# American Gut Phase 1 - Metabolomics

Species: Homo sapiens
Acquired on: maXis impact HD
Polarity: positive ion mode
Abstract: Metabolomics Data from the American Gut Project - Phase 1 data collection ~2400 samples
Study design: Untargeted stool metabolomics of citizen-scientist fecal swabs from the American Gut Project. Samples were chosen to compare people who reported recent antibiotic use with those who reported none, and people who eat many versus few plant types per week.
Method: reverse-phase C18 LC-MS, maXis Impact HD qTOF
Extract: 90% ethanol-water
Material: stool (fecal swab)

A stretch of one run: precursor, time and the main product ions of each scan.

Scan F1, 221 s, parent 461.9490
peak 80.0532 10
peak 87.0416 8
peak 89.0585 77
peak 90.0614 4
peak 102.0666 15
peak 111.0716 6
peak 124.0792 24
peak 131.0704 4
peak 133.0843 100
peak 134.0835 4
peak 142.0911 5
peak 144.0760 5
peak 146.0927 16
peak 155.0968 22
peak 166.0893 10
peak 168.1046 7
peak 175.0968 4
peak 177.1115 37
peak 188.1009 4
peak 199.1237 6
peak 221.1371 16
peak 265.1623 6

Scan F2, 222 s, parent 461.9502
peak 80.0534 28
peak 87.0451 6
peak 89.0581 100
peak 102.0662 33
peak 111.0740 6
peak 124.0796 45
peak 131.0682 9
peak 133.0846 95
peak 134.0878 4
peak 135.0951 4
peak 146.0927 24
peak 155.0975 53
peak 164.1062 10
peak 166.0869 12
peak 168.1062 5
peak 175.0938 5
peak 177.1112 50
peak 188.0994 5
peak 199.1248 19
peak 221.1367 28
peak 263.1438 4
peak 283.1732 6

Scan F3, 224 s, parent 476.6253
peak 80.0539 27
peak 87.0424 8
peak 89.0582 85
peak 90.0617 10
peak 102.0671 29
peak 111.0712 7
peak 124.0792 35
peak 131.0645 4
peak 133.0845 100
peak 134.0880 5
peak 142.0916 4
peak 146.0925 15
peak 155.0983 42
peak 168.1067 8
peak 175.0966 8
peak 177.1111 36
peak 188.1084 6
peak 199.1244 14
peak 221.1374 24
peak 232.1305 4
peak 265.1633 6
peak 415.2515 4

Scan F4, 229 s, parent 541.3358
peak 80.0535 11
peak 87.0443 21
peak 89.0583 97
peak 90.0610 9
peak 102.0669 18
peak 117.0854 8
peak 124.0787 15
peak 133.0841 100
peak 144.0771 12
peak 155.0983 29
peak 164.1038 9
peak 166.0877 13
peak 177.1118 64
peak 178.1148 8
peak 188.1023 11
peak 199.1217 13
peak 221.1375 45
peak 243.1487 12
peak 265.1627 14
peak 301.8541 7
peak 353.2141 8
peak 538.3241 8

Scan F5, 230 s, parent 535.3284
peak 80.0536 8
peak 87.0411 10
peak 89.0580 67
peak 102.0648 13
peak 109.0658 5
peak 123.0812 7
peak 124.0795 13
peak 133.0846 100
peak 134.0886 7
peak 146.0917 9
peak 155.0989 20
peak 166.0907 11
peak 168.1075 12
peak 177.1099 28
peak 178.1155 6
peak 188.0992 9
peak 199.1226 28
peak 221.1386 16
peak 265.1622 10
peak 327.1655 5
peak 415.6983 5
peak 533.3027 7

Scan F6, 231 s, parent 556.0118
peak 87.0443 8
peak 89.0580 67
peak 102.0656 5
peak 103.0385 6
peak 117.0889 7
peak 124.0791 22
peak 133.0845 100
peak 134.0894 5
peak 144.0764 14
peak 146.0926 9
peak 155.0977 15
peak 166.0897 20
peak 168.1061 8
peak 177.1100 58
peak 188.1026 16
peak 190.1177 7
peak 199.1228 14
peak 210.1132 9
peak 221.1380 21
peak 222.1407 5
peak 243.1496 15
peak 265.1653 8

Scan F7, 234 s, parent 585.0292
peak 80.0527 11
peak 87.0424 10
peak 89.0581 82
peak 103.0364 8
peak 117.0890 12
peak 124.0820 8
peak 133.0850 100
peak 147.1001 8
peak 155.0999 18
peak 166.0885 18
peak 168.1057 8
peak 175.0955 10
peak 177.1102 75
peak 189.1086 10
peak 199.1258 17
peak 221.1398 25
peak 232.1271 10
peak 243.1544 22
peak 265.1622 9
peak 287.8356 8
peak 397.2537 9
peak 583.3120 9

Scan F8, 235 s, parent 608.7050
peak 87.0417 13
peak 89.0580 74
peak 102.0668 20
peak 124.0777 14
peak 131.0691 10
peak 133.0845 100
peak 134.0874 7
peak 146.0922 19
peak 155.0992 41
peak 166.0910 7
peak 168.1044 29
peak 175.0964 10
peak 177.1113 85
peak 180.1008 26
peak 199.1237 21
peak 221.1367 31
peak 243.1535 18
peak 265.1612 14
peak 301.1551 14
peak 303.1716 18
peak 304.1700 7
peak 309.1888 7

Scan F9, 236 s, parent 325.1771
peak 82.0571 8
peak 97.0625 6
peak 99.0415 6
peak 107.0825 6
peak 129.1004 13
peak 130.1023 5
peak 131.9300 5
peak 141.0908 5
peak 170.1017 6
peak 172.1166 5
peak 181.1199 7
peak 211.0115 8
peak 258.1156 6
peak 263.1664 5
peak 273.1195 5
peak 288.8993 7
peak 291.2007 8
peak 306.2074 7
peak 309.2143 8
peak 323.1453 12
peak 323.2068 9
peak 325.1783 100

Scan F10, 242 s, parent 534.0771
peak 80.0524 26
peak 87.0441 28
peak 89.0581 100
peak 102.0672 40
peak 115.0754 11
peak 124.0807 37
peak 133.0833 95
peak 151.1082 10
peak 155.0970 40
peak 166.0936 18
peak 177.1109 45
peak 188.1026 28
peak 190.1212 15
peak 199.1250 31
peak 209.1046 11
peak 221.1385 48
peak 243.1532 19
peak 265.1590 12
peak 307.1806 14
peak 371.2239 13
peak 513.2822 14
peak 532.3467 14

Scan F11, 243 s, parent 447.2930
peak 113.0589 2
peak 128.0688 2
peak 133.0797 1
peak 133.0990 2
peak 195.0554 2
peak 197.1130 2
peak 212.1294 1
peak 261.1297 1
peak 271.1302 1
peak 273.1870 2
peak 275.0079 2
peak 323.6581 2
peak 333.2074 2
peak 374.1822 1
peak 395.2955 1
peak 428.2068 2
peak 428.3150 18
peak 429.3160 3
peak 430.3263 3
peak 431.3235 2
peak 433.2033 2
peak 447.2922 100

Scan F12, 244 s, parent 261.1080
peak 84.0775 5
peak 86.0958 6
peak 137.9650 11
peak 154.0644 5
peak 162.1335 8
peak 171.0678 8
peak 179.1035 8
peak 200.0932 7
peak 214.2166 16
peak 220.8848 6
peak 242.1796 6
peak 242.2081 6
peak 243.1617 6
peak 246.0613 9
peak 248.8082 7
peak 259.1476 5
peak 261.1105 100

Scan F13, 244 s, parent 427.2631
peak 89.0573 10
peak 117.0884 19
peak 121.0306 9
peak 126.0938 6
peak 133.0836 7
peak 156.0629 6
peak 175.1334 9
peak 176.1415 7
peak 196.0912 6
peak 200.1445 6
peak 212.0715 6
peak 213.1378 7
peak 215.1288 8
peak 254.1329 7
peak 254.9462 6
peak 301.1935 6
peak 362.6630 6
peak 397.1399 7
peak 411.2671 7
peak 425.0354 6
peak 425.2201 9
peak 427.2667 100

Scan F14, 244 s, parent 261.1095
peak 98.0231 5
peak 149.1316 5
peak 155.1485 4
peak 176.0840 5
peak 203.8652 4
peak 208.2160 5
peak 214.2202 10
peak 215.2254 6
peak 219.0715 5
peak 225.0948 4
peak 227.0772 4
peak 233.1177 4
peak 235.1082 4
peak 238.2673 4
peak 240.9870 4
peak 242.9984 5
peak 243.1533 4
peak 244.0901 4
peak 245.1173 3
peak 248.8358 9
peak 259.1127 4
peak 261.1091 100

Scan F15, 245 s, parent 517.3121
peak 89.0578 32
peak 115.0717 10
peak 124.0785 8
peak 133.0830 15
peak 140.0749 8
peak 149.0941 12
peak 157.0871 9
peak 171.0607 10
peak 177.1134 12
peak 193.2329 9
peak 224.1069 11
peak 240.1098 12
peak 258.1335 10
peak 343.2285 9
peak 369.2384 33
peak 390.0951 9
peak 457.2145 9
peak 465.3129 8
peak 497.2864 8
peak 501.3131 16
peak 515.3104 11
peak 517.3164 100

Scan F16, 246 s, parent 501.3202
peak 78.0148 16
peak 89.0603 16
peak 123.0795 29
peak 133.0817 17
peak 148.1212 13
peak 167.0696 15
peak 177.1081 24
peak 189.1263 17
peak 203.0741 15
peak 207.1383 14
peak 215.1385 17
peak 265.1604 14
peak 339.1783 14
peak 371.2253 27
peak 389.2235 13
peak 429.2771 15
peak 441.2805 13
peak 465.2949 14
peak 483.3203 21
peak 484.2974 15
peak 499.2569 32
peak 501.3258 100

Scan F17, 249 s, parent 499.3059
peak 87.0416 10
peak 89.0578 22
peak 102.0689 11
peak 117.0555 13
peak 121.0616 16
peak 124.0814 11
peak 133.0862 14
peak 146.0926 16
peak 155.0960 11
peak 175.0943 12
peak 177.1199 10
peak 240.1407 10
peak 243.1573 17
peak 251.1411 16
peak 351.1939 15
peak 352.1995 10
peak 387.2151 20
peak 481.2948 79
peak 482.3033 26
peak 483.3030 11
peak 497.2637 18
peak 499.3045 100

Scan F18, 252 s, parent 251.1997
peak 81.0687 19
peak 93.0687 3
peak 95.0842 22
peak 107.0825 3
peak 109.1001 24
peak 119.0841 3
peak 121.0999 5
peak 123.1152 17
peak 135.1154 7
peak 137.1314 5
peak 147.1164 8
peak 149.0960 3
peak 149.1314 4
peak 159.1151 4
peak 163.1102 3
peak 165.1261 3
peak 173.1300 3
peak 181.1224 3
peak 195.1383 5
peak 215.1782 6
peak 233.1885 7
peak 251.2000 100

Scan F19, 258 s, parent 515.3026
peak 89.0600 17
peak 133.0879 14
peak 135.9138 12
peak 139.0738 30
peak 177.9862 16
peak 181.0638 12
peak 213.1362 14
peak 221.1394 26
peak 260.0656 13
peak 287.1653 14
peak 321.2200 14
peak 351.2257 13
peak 377.2484 13
peak 461.1302 13
peak 461.2685 16
peak 481.3019 15
peak 482.2974 26
peak 497.2964 30
peak 498.2973 20
peak 512.2217 13
peak 513.2887 22
peak 515.3018 100

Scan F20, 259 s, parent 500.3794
peak 89.0581 15
peak 99.0817 11
peak 117.0923 57
peak 123.1134 11
peak 133.0880 11
peak 136.0708 11
peak 142.0259 12
peak 144.0722 11
peak 175.1139 13
peak 175.1353 62
peak 177.1065 14
peak 228.0743 11
peak 234.1768 20
peak 237.1357 15
peak 291.2166 14
peak 352.1951 16
peak 372.1863 11
peak 481.2814 13
peak 482.2906 12
peak 483.3524 100
peak 497.2934 27
peak 498.2945 11

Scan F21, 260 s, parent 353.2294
peak 83.0874 4
peak 131.1120 5
peak 141.0727 5
peak 165.1556 6
peak 167.1407 4
peak 169.0609 3
peak 191.0857 4
peak 196.1746 3
peak 209.1605 8
peak 212.0887 4
peak 231.1406 8
peak 232.1006 4
peak 236.0743 5
peak 267.1624 5
peak 322.6715 5
peak 333.1981 4
peak 334.2086 4
peak 339.0079 4
peak 351.1458 4
peak 351.1802 10
peak 351.2491 6
peak 353.2315 100

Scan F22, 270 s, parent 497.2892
peak 79.0472 8
peak 87.0424 10
peak 133.0847 16
peak 145.0585 8
peak 177.1280 10
peak 189.0693 9
peak 189.1118 8
peak 237.1229 10
peak 239.1438 11
peak 279.8594 10
peak 288.1426 8
peak 291.1546 13
peak 298.1231 8
peak 335.0395 8
peak 356.2061 8
peak 367.1921 11
peak 373.2135 9
peak 387.1935 8
peak 448.2459 9
peak 474.0327 10
peak 495.2742 18
peak 497.2852 100

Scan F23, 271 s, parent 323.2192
peak 83.0837 5
peak 129.0173 7
peak 140.0356 8
peak 145.0038 5
peak 151.0964 5
peak 195.0500 6
peak 195.0698 6
peak 198.0274 5
peak 207.1123 4
peak 207.1499 5
peak 216.0972 6
peak 226.0758 4
peak 238.1763 6
peak 259.1556 5
peak 265.0397 4
peak 276.1217 4
peak 277.8918 4
peak 292.6835 6
peak 305.0869 6
peak 306.1652 6
peak 321.7115 5
peak 323.2187 100

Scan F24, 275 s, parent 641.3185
peak 89.0584 40
peak 133.0836 13
peak 221.1306 19
peak 243.1505 32
peak 257.1312 16
peak 273.1595 19
peak 275.1421 21
peak 278.1752 18
peak 280.1490 19
peak 281.1719 16
peak 287.1780 15
peak 288.1490 14
peak 301.1543 65
peak 377.7377 14
peak 429.1678 36
peak 431.1869 38
peak 516.2379 87
peak 517.2418 23
peak 518.2326 14
peak 529.1995 16
peak 639.3762 19
peak 641.3190 100

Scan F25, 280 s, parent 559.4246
peak 87.0394 13
peak 99.0799 14
peak 101.0939 12
peak 117.0880 100
peak 118.0935 9
peak 159.1437 13
peak 173.2156 10
peak 175.1311 70
peak 199.1297 14
peak 212.1544 9
peak 233.1369 10
peak 233.1742 23
peak 258.1522 9
peak 291.2126 26
peak 341.1866 9
peak 349.2715 10
peak 408.2953 9
peak 437.2594 9
peak 541.3939 72
peak 542.3910 20
peak 557.3239 19
peak 559.4200 25

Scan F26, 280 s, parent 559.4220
peak 87.0407 8
peak 89.0569 13
peak 117.0897 88
peak 118.0908 9
peak 124.0846 7
peak 131.0687 14
peak 175.1295 57
peak 176.1352 13
peak 215.1277 7
peak 221.1369 20
peak 233.1749 33
peak 271.0335 8
peak 291.2130 31
peak 295.1504 7
peak 309.2287 9
peak 478.1534 7
peak 500.2722 8
peak 541.3972 100
peak 542.3983 37
peak 543.3972 13
peak 557.3310 14
peak 559.4224 49

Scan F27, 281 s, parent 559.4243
peak 83.0881 18
peak 117.0894 100
peak 131.0655 19
peak 170.1129 19
peak 175.1294 80
peak 214.1235 18
peak 215.1098 18
peak 231.2700 18
peak 233.1773 29
peak 251.1834 18
peak 291.2164 30
peak 349.2658 21
peak 395.2186 24
peak 402.2965 18
peak 419.2349 20
peak 541.0795 19
peak 541.2616 20
peak 541.3907 71
peak 542.3893 22
peak 543.4044 21
peak 556.3124 22
peak 557.2831 27

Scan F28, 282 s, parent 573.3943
peak 87.0410 4
peak 131.0708 5
peak 132.0687 4
peak 133.0853 6
peak 162.1165 4
peak 173.1295 5
peak 175.0948 3
peak 189.0923 4
peak 212.1471 3
peak 225.1485 3
peak 229.1521 3
peak 287.1984 100
peak 288.2004 20
peak 349.1683 3
peak 462.7581 3
peak 505.3260 3
peak 506.3425 4
peak 511.2547 3
peak 515.5563 3
peak 555.3638 3
peak 557.4412 3
peak 571.2950 3

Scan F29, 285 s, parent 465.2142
peak 143.0732 9
peak 144.0924 10
peak 145.0989 9
peak 162.1413 21
peak 163.1078 8
peak 179.0331 9
peak 203.1293 8
peak 301.0419 9
peak 310.2151 9
peak 324.2220 10
peak 339.2010 9
peak 347.1820 8
peak 347.2310 10
peak 349.0981 10
peak 373.1310 10
peak 407.1611 10
peak 407.2197 13
peak 415.6892 10
peak 416.1271 14
peak 432.2733 11
peak 440.1871 9
peak 465.2103 100

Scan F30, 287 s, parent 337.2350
peak 81.9630 7
peak 151.0928 7
peak 153.1180 7
peak 171.1351 48
peak 179.1321 8
peak 211.0354 5
peak 225.0314 7
peak 237.1817 7
peak 246.1504 7
peak 252.0769 13
peak 273.2180 14
peak 277.6982 6
peak 301.1734 7
peak 302.2277 8
peak 314.1044 6
peak 315.1563 9
peak 317.1698 6
peak 319.2063 5
peak 319.2814 8
peak 322.8902 10
peak 335.2360 10
peak 337.2332 100

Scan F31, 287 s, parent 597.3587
peak 113.0918 11
peak 115.0820 11
peak 159.0785 9
peak 180.1011 100
peak 199.1149 10
peak 211.0356 14
peak 265.1624 21
peak 284.1249 10
peak 305.1867 29
peak 319.2310 11
peak 406.1902 10
peak 469.3440 10
peak 538.7302 14
peak 539.2911 20
peak 555.9299 9
peak 579.4130 11
peak 585.0201 11
peak 586.0152 13
peak 595.2625 15
peak 595.3269 10
peak 595.3765 12
peak 597.3625 20

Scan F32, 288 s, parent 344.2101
peak 77.0039 100
peak 81.0688 66
peak 85.0647 68
peak 86.0942 64
peak 95.0849 77
peak 96.0244 64
peak 107.0491 73
peak 153.0755 80
peak 165.0201 57
peak 168.1015 73
peak 185.1300 70
peak 200.1108 80
peak 206.0418 82
peak 219.0652 59
peak 219.1264 57
peak 236.0659 75
peak 239.1554 61
peak 249.1881 70
peak 279.2279 77
peak 317.7110 61
peak 325.2169 66
peak 325.7078 61

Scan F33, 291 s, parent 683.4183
peak 215.0495 4
peak 253.0713 6
peak 269.0862 9
peak 279.2470 4
peak 283.1104 4
peak 331.1371 9
peak 333.1512 38
peak 334.1536 10
peak 337.2350 5
peak 349.1616 9
peak 350.1607 4
peak 351.1595 100
peak 352.1668 22
peak 353.1625 7
peak 367.1764 6
peak 369.1700 43
peak 370.1747 7
peak 371.1689 4
peak 387.1755 4
peak 546.2966 4
peak 665.4114 7
peak 683.4216 19

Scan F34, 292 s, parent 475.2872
peak 129.0556 4
peak 174.1381 5
peak 219.1453 6
peak 228.1458 5
peak 229.1343 5
peak 283.1955 5
peak 293.2094 6
peak 297.1790 5
peak 319.6865 5
peak 343.1351 5
peak 387.1448 5
peak 407.0936 5
peak 412.1223 13
peak 427.1488 4
peak 430.1308 12
peak 432.1336 7
peak 438.4574 5
peak 445.1449 6
peak 467.1005 5
peak 473.2263 8
peak 473.3016 15
peak 475.2884 100

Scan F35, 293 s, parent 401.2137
peak 111.0303 9
peak 127.0510 11
peak 153.0929 11
peak 178.1041 10
peak 188.0437 8
peak 204.0405 11
peak 243.1152 9
peak 244.1399 9
peak 253.3176 11
peak 257.0871 8
peak 274.2609 9
peak 275.1039 17
peak 282.1743 9
peak 287.9594 8
peak 289.2289 12
peak 296.7668 11
peak 336.1794 11
peak 358.1587 9
peak 362.2253 11
peak 385.3147 10
peak 399.2305 12
peak 401.2189 100

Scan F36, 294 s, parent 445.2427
peak 95.0850 8
peak 99.0869 11
peak 109.0636 9
peak 109.0978 11
peak 185.1881 8
peak 192.1743 11
peak 193.1168 8
peak 253.1957 11
peak 301.1273 10
peak 309.0186 9
peak 315.2827 9
peak 325.2057 10
peak 351.2116 11
peak 371.6878 9
peak 387.2376 11
peak 389.1270 8
peak 400.0810 9
peak 427.0944 8
peak 427.2914 9
peak 436.2790 9
peak 443.3084 17
peak 445.2425 100

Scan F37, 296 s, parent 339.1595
peak 154.0628 2
peak 167.0711 3
peak 168.0800 13
peak 169.0804 7
peak 181.0715 2
peak 182.0827 2
peak 195.0905 18
peak 205.0762 2
peak 207.0827 2
peak 207.1501 2
peak 220.0817 2
peak 221.0958 4
peak 221.1497 1
peak 222.1011 65
peak 222.1435 2
peak 223.1032 8
peak 299.1679 5
peak 317.1743 7
peak 319.2262 2
peak 323.2182 2
peak 337.2324 3
peak 339.1596 100

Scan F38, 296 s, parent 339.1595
peak 130.0648 1
peak 143.0601 1
peak 154.0628 2
peak 167.0662 3
peak 168.0800 9
peak 169.0817 3
peak 170.0838 1
peak 181.0778 1
peak 193.0720 1
peak 194.0815 1
peak 195.0914 13
peak 196.0949 1
peak 206.0805 1
peak 207.0800 5
peak 220.0871 1
peak 221.0920 3
peak 222.1019 52
peak 223.1058 6
peak 299.1621 2
peak 317.1766 2
peak 318.1804 2
peak 339.1596 100

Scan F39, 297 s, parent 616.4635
peak 117.0908 56
peak 131.0683 38
peak 175.1313 54
peak 212.9159 21
peak 233.1711 16
peak 245.9372 33
peak 246.8705 14
peak 246.9172 21
peak 267.9393 20
peak 274.9301 22
peak 287.9502 17
peak 288.9254 16
peak 309.9564 16
peak 321.1501 27
peak 331.9544 25
peak 455.9896 32
peak 476.0029 18
peak 540.0027 35
peak 599.4302 44
peak 600.4355 22
peak 614.3542 15
peak 616.4637 100

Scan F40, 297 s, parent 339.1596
peak 91.0546 2
peak 121.0639 3
peak 154.0635 2
peak 167.0734 4
peak 168.0786 8
peak 169.0763 3
peak 173.0973 2
peak 175.1095 1
peak 177.1576 1
peak 178.0629 2
peak 193.0747 2
peak 194.0887 1
peak 195.0910 13
peak 207.0782 2
peak 209.0532 1
peak 210.0957 1
peak 222.1019 56
peak 223.1037 10
peak 299.1633 3
peak 317.1771 7
peak 337.2360 3
peak 339.1595 100

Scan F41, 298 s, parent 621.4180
peak 229.9214 8
peak 243.9404 10
peak 245.9361 19
peak 246.9206 11
peak 247.9316 9
peak 267.9404 10
peak 269.9370 9
peak 287.9465 14
peak 289.9405 10
peak 290.9270 11
peak 311.9451 10
peak 331.9533 19
peak 351.9615 8
peak 393.9694 19
peak 413.9760 14
peak 415.9684 11
peak 455.9885 14
peak 475.9957 16
peak 477.9858 19
peak 540.0044 46
peak 558.0189 20
peak 621.4188 100

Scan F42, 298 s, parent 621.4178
peak 227.9253 8
peak 243.9402 9
peak 245.9365 19
peak 246.9223 12
peak 247.9331 19
peak 267.9400 12
peak 269.9346 13
peak 287.9451 9
peak 289.9454 10
peak 290.9273 9
peak 329.9568 9
peak 331.9529 21
peak 351.9561 9
peak 373.9617 10
peak 393.9680 20
peak 413.9777 13
peak 455.9846 14
peak 475.9929 14
peak 477.9924 22
peak 540.0062 43
peak 558.0159 16
peak 621.4198 100

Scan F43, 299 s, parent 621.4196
peak 227.9248 11
peak 243.9385 9
peak 245.9362 12
peak 246.9195 10
peak 247.9305 16
peak 248.9178 8
peak 267.9383 10
peak 269.9362 14
peak 287.9473 14
peak 289.9408 11
peak 290.9267 11
peak 331.9520 13
peak 351.9595 13
peak 393.9687 18
peak 413.9756 14
peak 415.9696 10
peak 455.9854 14
peak 475.9937 13
peak 477.9864 22
peak 540.0076 39
peak 558.0149 16
peak 621.4189 100

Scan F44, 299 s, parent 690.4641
peak 83.0479 11
peak 89.0600 23
peak 99.0790 7
peak 133.0868 28
peak 171.1374 100
peak 172.1392 10
peak 175.1170 9
peak 182.0852 9
peak 197.0022 9
peak 217.1138 7
peak 222.1462 7
peak 225.0128 7
peak 255.1634 10
peak 323.0003 7
peak 327.2136 7
peak 349.0066 7
peak 376.8056 7
peak 510.3149 7
peak 598.6500 7
peak 673.4424 12
peak 674.4338 9
peak 690.4676 71

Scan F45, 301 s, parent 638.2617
peak 143.0831 10
peak 155.0049 14
peak 177.1142 12
peak 234.9755 10
peak 235.0864 12
peak 295.2323 12
peak 311.2547 42
peak 313.2744 100
peak 314.2755 39
peak 321.1556 19
peak 343.1298 21
peak 482.2532 27
peak 483.2529 19
peak 484.2684 13
peak 563.3803 14
peak 566.2758 11
peak 592.2583 23
peak 620.2520 21
peak 635.4061 17
peak 636.2539 15
peak 636.4228 15
peak 638.2614 100

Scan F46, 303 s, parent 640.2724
peak 89.0576 11
peak 149.0201 9
peak 164.1104 9
peak 198.0045 8
peak 229.0470 17
peak 295.2256 7
peak 311.2613 7
peak 312.2623 7
peak 313.2715 100
peak 314.2780 21
peak 316.2011 6
peak 343.1316 46
peak 344.1371 7
peak 449.2656 7
peak 484.2661 9
peak 533.1438 6
peak 594.2756 7
peak 597.2628 6
peak 621.2742 12
peak 622.2840 8
peak 637.2809 7
peak 638.2711 16

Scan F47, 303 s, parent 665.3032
peak 130.0594 7
peak 133.0848 10
peak 146.0919 7
peak 155.0086 13
peak 199.1326 8
peak 213.1705 8
peak 313.2801 7
peak 335.1597 11
peak 336.1720 11
peak 337.2230 7
peak 337.2798 20
peak 339.2904 100
peak 340.2988 28
peak 343.1269 19
peak 357.0837 10
peak 389.2446 7
peak 589.1679 7
peak 595.2853 7
peak 647.3098 13
peak 662.2962 11
peak 663.3796 12
peak 665.3050 9

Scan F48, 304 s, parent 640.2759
peak 109.0970 7
peak 131.0732 10
peak 155.0083 8
peak 187.1535 7
peak 195.1389 7
peak 270.0872 9
peak 287.1685 7
peak 288.1270 9
peak 311.2524 14
peak 313.2748 100
peak 314.2720 11
peak 325.1915 12
peak 338.1213 7
peak 343.1307 50
peak 361.1463 9
peak 460.8876 7
peak 484.2737 7
peak 592.2509 7
peak 610.6964 9
peak 623.2334 7
peak 638.3776 9
peak 640.2701 15

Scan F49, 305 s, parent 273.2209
peak 88.0749 45
peak 119.0812 68
peak 121.1015 30
peak 133.0998 45
peak 142.0720 43
peak 147.1151 55
peak 153.1274 42
peak 177.1237 42
peak 185.1273 45
peak 194.1290 36
peak 197.1548 64
peak 203.1764 43
peak 213.1605 49
peak 215.1791 30
peak 254.1913 51
peak 254.2521 100
peak 255.1814 38
peak 255.2065 49
peak 256.2185 59
peak 256.2644 68
peak 273.2247 83

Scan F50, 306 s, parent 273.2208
peak 95.0849 50
peak 96.0855 53
peak 121.1008 63
peak 133.1011 45
peak 135.1171 52
peak 145.0983 98
peak 147.1224 58
peak 151.0400 38
peak 155.9635 27
peak 161.0884 35
peak 161.1285 100
peak 173.1246 37
peak 183.1078 45
peak 213.1578 92
peak 222.1411 33
peak 237.1821 30
peak 254.2513 72
peak 255.2045 50
peak 256.2193 30

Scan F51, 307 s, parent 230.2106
peak 90.0517 3
peak 119.0804 3
peak 184.2059 10
peak 202.2128 62
peak 211.1130 5
peak 212.2006 10
peak 212.2417 4
peak 230.2112 100

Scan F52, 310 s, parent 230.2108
peak 75.0253 4
peak 123.0769 5
peak 161.9571 6
peak 186.1812 5
peak 202.2159 78
peak 203.2280 5
peak 212.1546 5
peak 212.1979 24
peak 230.2130 100

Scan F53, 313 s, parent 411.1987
peak 79.0517 1
peak 107.0838 2
peak 121.0968 3
peak 137.0963 1
peak 149.1322 15
peak 150.1344 1
peak 167.1388 1
peak 231.1303 2
peak 244.1773 1
peak 261.1714 1
peak 289.1684 1
peak 291.0892 1
peak 291.1577 3
peak 309.0318 1
peak 349.1989 1
peak 351.1774 18
peak 352.1853 3
peak 354.2431 1
peak 387.1587 1
peak 393.3107 1
peak 409.2159 6
peak 411.1985 100

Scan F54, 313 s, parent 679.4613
peak 81.0687 2
peak 118.0961 2
peak 129.0683 2
peak 150.0977 2
peak 155.1005 2
peak 177.1260 2
peak 199.1476 2
peak 203.1022 2
peak 330.2123 5
peak 331.2154 3
peak 335.1635 4
peak 339.2955 4
peak 357.1482 4
peak 368.9792 2
peak 386.2448 2
peak 405.1895 2
peak 419.2896 2
peak 435.2443 2
peak 559.2730 3
peak 617.2984 2
peak 677.5206 3
peak 679.4633 100

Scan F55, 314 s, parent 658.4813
peak 117.0906 100
peak 144.0859 5
peak 149.0956 7
peak 173.1207 9
peak 175.1318 81
peak 233.1769 55
peak 234.1729 9
peak 251.1472 5
peak 256.9640 8
peak 283.1895 6
peak 291.2126 10
peak 293.2134 6
peak 313.2888 5
peak 327.2972 5
peak 367.2678 5
peak 377.1437 5
peak 465.3404 18
peak 550.2788 7
peak 595.3098 6
peak 655.2861 11
peak 655.3360 9
peak 656.3402 5

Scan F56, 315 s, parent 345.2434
peak 83.0482 6
peak 95.0889 4
peak 97.0644 36
peak 109.0627 23
peak 119.0833 7
peak 123.0814 4
peak 157.1007 4
peak 158.0996 4
peak 159.1189 8
peak 179.0997 4
peak 189.1563 5
peak 191.1768 5
peak 207.1381 3
peak 211.1503 6
peak 243.1767 6
peak 253.1931 6
peak 254.1952 4
peak 271.2030 15
peak 299.2430 4
peak 326.2600 4
peak 343.2012 5
peak 345.2408 100

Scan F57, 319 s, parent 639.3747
peak 107.0501 13
peak 133.0890 20
peak 155.0126 18
peak 159.1138 21
peak 172.1184 14
peak 177.1118 25
peak 185.0294 25
peak 199.1436 29
peak 235.1712 13
peak 295.1795 19
peak 313.1817 30
peak 313.2704 53
peak 315.1992 15
peak 325.2581 18
peak 327.1977 47
peak 331.1897 100
peak 332.2075 20
peak 345.2124 79
peak 346.2188 24
peak 519.2343 17
peak 579.2714 37
peak 581.2899 16

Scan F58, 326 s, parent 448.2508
peak 81.0670 11
peak 95.0836 7
peak 132.0071 15
peak 139.1154 6
peak 177.1081 6
peak 192.0288 7
peak 201.1658 11
peak 277.0007 7
peak 280.2645 6
peak 311.2552 19
peak 383.0940 10
peak 383.1510 6
peak 388.2301 8
peak 391.2325 16
peak 401.1495 7
peak 402.1649 9
peak 402.2485 6
peak 419.1768 18
peak 420.1668 6
peak 434.2640 9
peak 446.2315 8
peak 448.2513 100

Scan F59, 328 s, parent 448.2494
peak 81.0386 6
peak 88.0431 6
peak 117.0686 5
peak 132.0118 6
peak 153.0729 9
peak 177.1631 6
peak 191.0100 5
peak 207.1776 5
peak 241.2087 6
peak 277.0019 5
peak 285.1829 7
peak 311.2646 7
peak 383.1671 7
peak 388.2280 7
peak 395.8889 5
peak 401.1631 9
peak 419.1784 10
peak 421.1365 5
peak 437.1810 12
peak 442.1974 7
peak 444.1442 7
peak 448.2520 100

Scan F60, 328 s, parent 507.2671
peak 131.0854 8
peak 194.9992 30
peak 249.2339 7
peak 267.2849 11
peak 269.0384 7
peak 295.0033 7
peak 309.2427 7
peak 313.2740 12
peak 320.7164 7
peak 337.2756 8
peak 338.2545 7
peak 409.3460 7
peak 415.2254 7
peak 417.1386 9
peak 429.3181 13
peak 435.1490 10
peak 440.1469 9
peak 451.2981 8
peak 458.1669 12
peak 465.1788 7
peak 489.2683 7
peak 507.2690 100

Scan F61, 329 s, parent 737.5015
peak 87.0409 3
peak 91.0582 2
peak 117.0865 4
peak 175.1452 3
peak 223.1105 3
peak 223.1490 3
peak 231.1313 2
peak 269.1859 2
peak 297.1890 4
peak 300.2502 2
peak 351.2425 2
peak 357.2004 2
peak 369.2387 7
peak 439.2163 3
peak 455.7144 2
peak 500.2514 2
peak 679.2983 5
peak 681.2931 2
peak 733.4682 2
peak 734.3766 4
peak 734.5979 2
peak 737.5018 100

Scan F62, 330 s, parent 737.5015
peak 117.0874 2
peak 119.0497 2
peak 121.0633 2
peak 143.0861 2
peak 171.1145 1
peak 175.1364 2
peak 177.1121 2
peak 181.1666 1
peak 182.1178 2
peak 297.1878 4
peak 369.2406 5
peak 371.1324 1
peak 413.1634 1
peak 417.2316 2
peak 499.2262 2
peak 562.7740 1
peak 657.3207 3
peak 658.3143 2
peak 681.3608 2
peak 735.4323 1
peak 735.4747 2
peak 737.5041 100

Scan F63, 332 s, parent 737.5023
peak 131.0837 1
peak 141.0671 1
peak 149.0661 1
peak 161.1296 1
peak 187.1469 1
peak 215.1768 1
peak 237.1635 1
peak 281.2273 2
peak 297.1845 1
peak 299.2344 1
peak 339.1729 2
peak 353.1843 1
peak 417.2608 1
peak 531.9478 1
peak 657.3931 2
peak 676.9180 1
peak 679.2827 1
peak 679.3260 1
peak 682.3406 1
peak 734.3597 1
peak 734.5640 2
peak 737.5046 100
